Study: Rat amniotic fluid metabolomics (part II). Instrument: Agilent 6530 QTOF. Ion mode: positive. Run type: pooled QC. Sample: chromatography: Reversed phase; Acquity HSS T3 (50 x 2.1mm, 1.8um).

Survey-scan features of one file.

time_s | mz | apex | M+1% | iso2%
1351 | 482.362 | 1.4e4 | 35 | -
1351 | 378.334 | 2.1e4 | - | -
1352 | 376.319 | 1.9e4 | - | -
1352 | 305.246 | 3.4e4 | 21 | -
1353 | 337.270 | 3.1e4 | - | -
1353 | 311.254 | 1.5e4 | 24 | -
1353 | 355.282 | 2.3e4 | 26 | -
1354 | 399.308 | 2.6e4 | 28 | -
1354 | 281.663 | 2.5e4 | 35 | -
1354 | 524.372 | 2.5e4 | 32 | -
1354 | 546.355 | 1.9e4 | 33 | -
1354 | 610.577 | 1.3e4 | 47 | 13
1354 | 335.259 | 3.4e4 | - | -
1354 | 443.335 | 2.6e4 | 27 | -
1354 | 293.180 | 2.5e4 | 21 | -
1355 | 487.361 | 2.0e4 | 31 | 9
1355 | 481.366 | 1.9e4 | - | -
1355 | 531.385 | 1.8e4 | 31 | -
1355 | 636.593 | 1.6e4 | 44 | 13
1355 | 575.413 | 1.4e4 | 38 | -
1355 | 522.598 | 1.4e4 | 40 | -
1356 | 619.439 | 1.2e4 | - | -
1356 | 304.262 | 2.0e5 | - | -
1356 | 353.267 | 1.4e5 | 19 | -
1356 | 282.279 | 1.1e5 | 21 | 2
1356 | 185.118 | 2.0e4 | 22 | -
1356 | 160.617 | 1.8e4 | 27 | -
1356 | 322.208 | 1.5e4 | - | -
1356 | 366.237 | 1.3e4 | - | -
1357 | 269.227 | 4.2e4 | 22 | -
1357 | 286.230 | 2.0e4 | - | -
1357 | 287.235 | 1.2e4 | - | -
1358 | 376.320 | 6.5e4 | 25 | 4
1359 | 546.355 | 3.8e5 | 29 | 5
1359 | 524.373 | 2.6e5 | 28 | 5
1359 | 281.664 | 1.7e5 | 31 | -
1359 | 482.326 | 3.8e4 | - | -
1359 | 543.345 | 3.1e4 | 59 | -
1359 | 260.640 | 2.7e4 | - | -
1359 | 638.609 | 2.1e4 | 43 | 12
1359 | 290.649 | 1.4e4 | 33 | -
1359 | 522.324 | 1.3e4 | 54 | -
1359 | 608.327 | 1.2e4 | 43 | -
1359 | 504.308 | 1.2e4 | 34 | -
1360 | 445.783 | 6.5e4 | 57 | -
1361 | 367.195 | 1.6e5 | 23 | 4
1361 | 329.247 | 1.5e5 | 24 | -
1361 | 385.168 | 6.1e4 | 25 | 39
1361 | 695.436 | 3.4e4 | 43 | -
1361 | 184.101 | 2.5e4 | 27 | -
1361 | 550.629 | 2.0e4 | 42 | 10
1361 | 664.624 | 1.4e4 | 46 | -
1361 | 373.212 | 3.7e4 | 24 | -
1361 | 671.435 | 2.1e4 | 46 | 16
1362 | 379.282 | 1.2e5 | 22 | -
1362 | 343.195 | 8.1e4 | 22 | -
1362 | 305.249 | 6.3e4 | 20 | -
1362 | 385.273 | 3.7e4 | 25 | 15
1362 | 361.168 | 3.3e4 | - | -
1362 | 172.100 | 2.2e4 | 26 | -
1362 | 352.251 | 1.6e4 | 38 | -
1362 | 647.436 | 1.5e4 | - | -
1362 | 363.165 | 1.4e4 | - | -
1362 | 349.217 | 1.5e4 | - | -
1363 | 319.195 | 6.9e4 | 17 | -
1363 | 337.169 | 3.0e4 | 21 | 43
1363 | 160.101 | 1.3e4 | - | -
1363 | 309.239 | 1.3e4 | 25 | -
1364 | 325.270 | 2.3e4 | - | -
1364 | 481.366 | 1.3e4 | - | -
1365 | 413.324 | 3.3e4 | 27 | -
1365 | 369.298 | 2.8e4 | 24 | -
1366 | 457.347 | 3.7e4 | 30 | -
1366 | 501.376 | 2.6e4 | 29 | -
1366 | 545.403 | 2.3e4 | - | -
1366 | 589.429 | 1.8e4 | 38 | 11
1366 | 633.456 | 1.6e4 | 39 | -
1366 | 206.632 | 1.5e4 | 42 | -
1366 | 677.482 | 1.3e4 | 51 | -
1368 | 363.253 | 1.5e4 | 34 | -
1369 | 406.329 | 1.4e4 | - | -
1370 | 168.615 | 2.8e4 | - | -
1370 | 301.213 | 2.8e4 | 20 | -
1370 | 341.203 | 2.0e4 | 20 | -
1370 | 635.395 | 1.4e4 | - | -
1370 | 336.223 | 2.2e5 | 20 | 3
1370 | 295.196 | 2.1e5 | 18 | 3
1370 | 395.222 | 1.4e5 | 23 | 38
1370 | 551.437 | 6.5e4 | 36 | 8
1370 | 354.198 | 3.1e4 | 26 | 40
1370 | 845.624 | 2.4e4 | - | -
1370 | 573.419 | 1.7e4 | 36 | 15
1370 | 379.220 | 1.4e4 | - | -
1371 | 408.310 | 4.0e4 | 24 | -
1371 | 369.212 | 2.2e4 | 30 | -
1371 | 284.295 | 1.8e4 | 23 | -
1371 | 334.311 | 1.4e4 | - | -
1371 | 356.293 | 6.1e4 | 24 | -
1371 | 306.277 | 1.7e4 | - | -
1373 | 365.269 | 7.2e4 | 23 | -
1374 | 363.320 | 1.2e4 | - | -
1375 | 332.294 | 1.7e5 | 22 | -
1375 | 321.212 | 1.1e5 | 18 | -
1375 | 310.311 | 7.1e4 | 23 | 3
1375 | 380.212 | 6.1e4 | 22 | 39
1375 | 603.457 | 3.0e4 | 36 | -
1375 | 362.237 | 3.0e4 | - | -
1375 | 339.286 | 1.7e4 | 26 | -
1375 | 339.189 | 1.7e4 | - | -
1375 | 647.473 | 1.5e4 | 61 | -
1375 | 327.228 | 1.3e4 | - | -
1375 | 381.298 | 7.9e4 | 26 | -
1375 | 471.366 | 3.0e4 | 25 | -
1375 | 427.340 | 3.0e4 | 26 | -
1375 | 383.313 | 2.6e4 | 26 | -
1375 | 515.392 | 2.4e4 | 29 | 12
1375 | 559.419 | 2.1e4 | 32 | -
1376 | 563.267 | 3.8e4 | 39 | 11
1377 | 371.227 | 2.8e4 | 27 | -
1377 | 186.117 | 1.2e4 | 29 | -
1377 | 389.200 | 1.8e4 | 27 | 45
1377 | 309.211 | 1.3e4 | 22 | 12
1377 | 409.238 | 1.3e4 | - | -
1378 | 901.726 | 1.6e4 | 64 | 22
1379 | 213.640 | 1.9e4 | - | -
1381 | 358.310 | 4.1e5 | 24 | 3
1381 | 336.327 | 8.7e4 | 25 | 4
1381 | 187.640 | 2.4e4 | 26 | -
1382 | 269.247 | 1.3e4 | 20 | -
1384 | 365.246 | 1.8e5 | 24 | -
1384 | 343.264 | 1.1e5 | 25 | 3
1384 | 191.109 | 1.1e5 | 26 | -
1384 | 362.238 | 2.1e4 | 51 | -
1385 | 413.268 | 2.6e5 | 26 | -
1385 | 360.295 | 2.1e4 | 30 | -
1385 | 391.285 | 1.4e4 | 32 | -
1385 | 436.342 | 1.2e4 | 33 | -
1386 | 350.238 | 1.3e4 | 51 | -
1386 | 393.299 | 4.7e4 | 25 | 7
1387 | 319.264 | 3.7e5 | 21 | -
1387 | 179.109 | 2.3e5 | 22 | -
1387 | 338.238 | 9.1e4 | 48 | -
1387 | 341.246 | 5.3e4 | 23 | -
1387 | 287.237 | 2.5e4 | 23 | -
1389 | 167.109 | 5.7e4 | 22 | -
1389 | 187.623 | 1.8e4 | 23 | -
1389 | 295.263 | 1.8e4 | - | -
1391 | 323.227 | 1.3e5 | 19 | 3
1391 | 423.253 | 1.1e5 | 25 | 40
1391 | 364.254 | 1.1e5 | 23 | -
1391 | 607.498 | 2.9e4 | 39 | 9
1391 | 382.228 | 2.6e4 | 24 | 38
1391 | 329.244 | 2.6e4 | 21 | -
1391 | 182.630 | 2.4e4 | 24 | -
1391 | 407.253 | 1.7e4 | 37 | 14
1391 | 334.309 | 1.4e4 | - | -
1391 | 929.718 | 1.2e4 | 65 | 24
1392 | 877.726 | 1.3e4 | - | -
1393 | 678.532 | 1.2e4 | - | -
1393 | 667.274 | 1.2e4 | 43 | 18
1394 | 583.255 | 7.7e4 | 39 | 17
1394 | 645.292 | 5.7e4 | 38 | 10
1394 | 613.266 | 3.3e4 | 42 | 14
1394 | 581.240 | 1.2e4 | 48 | -
1394 | 360.325 | 2.3e6 | 26 | 3
1394 | 338.343 | 1.1e6 | 25 | 3
1394 | 675.677 | 6.2e5 | 49 | 12
1394 | 422.295 | 9.2e4 | 25 | 5
1394 | 759.629 | 7.3e4 | 50 | 16
1394 | 357.316 | 6.1e4 | 52 | -
1394 | 863.314 | 5.9e4 | 123 | -
1394 | 697.658 | 3.8e4 | 49 | 13
1394 | 525.982 | 3.2e4 | 70 | -
1394 | 694.647 | 2.3e4 | 102 | -
1394 | 344.350 | 1.2e4 | - | -
1395 | 188.648 | 9.9e4 | 24 | -
1395 | 209.162 | 3.9e4 | 29 | -
1395 | 394.263 | 3.4e4 | 29 | 43
1395 | 777.602 | 1.4e4 | 51 | 49
1395 | 433.265 | 2.1e4 | 38 | 12
1395 | 440.268 | 1.4e4 | - | -
1396 | 383.400 | 1.6e4 | 31 | 7
1397 | 367.261 | 1.3e4 | 32 | -
1400 | 175.623 | 5.3e4 | 22 | -
1400 | 155.111 | 1.6e4 | 18 | -
1400 | 463.354 | 1.2e4 | - | -
1402 | 180.118 | 1.3e4 | 24 | -
1403 | 901.726 | 1.2e4 | - | -
1403 | 142.991 | 1.1e4 | - | -
1404 | 441.300 | 2.2e4 | 31 | 7
1406 | 188.631 | 2.8e4 | 26 | -
1406 | 168.117 | 2.6e4 | 28 | -
1406 | 297.279 | 1.2e4 | 21 | -
1410 | 877.727 | 1.3e4 | - | -
1412 | 485.361 | 2.1e4 | 32 | -
1415 | 362.341 | 1.1e5 | 23 | -
1415 | 340.359 | 5.3e4 | 24 | 3
1415 | 701.691 | 1.4e4 | 54 | -
1417 | 357.250 | 1.2e4 | 44 | -
1418 | 388.357 | 2.1e5 | 25 | 4
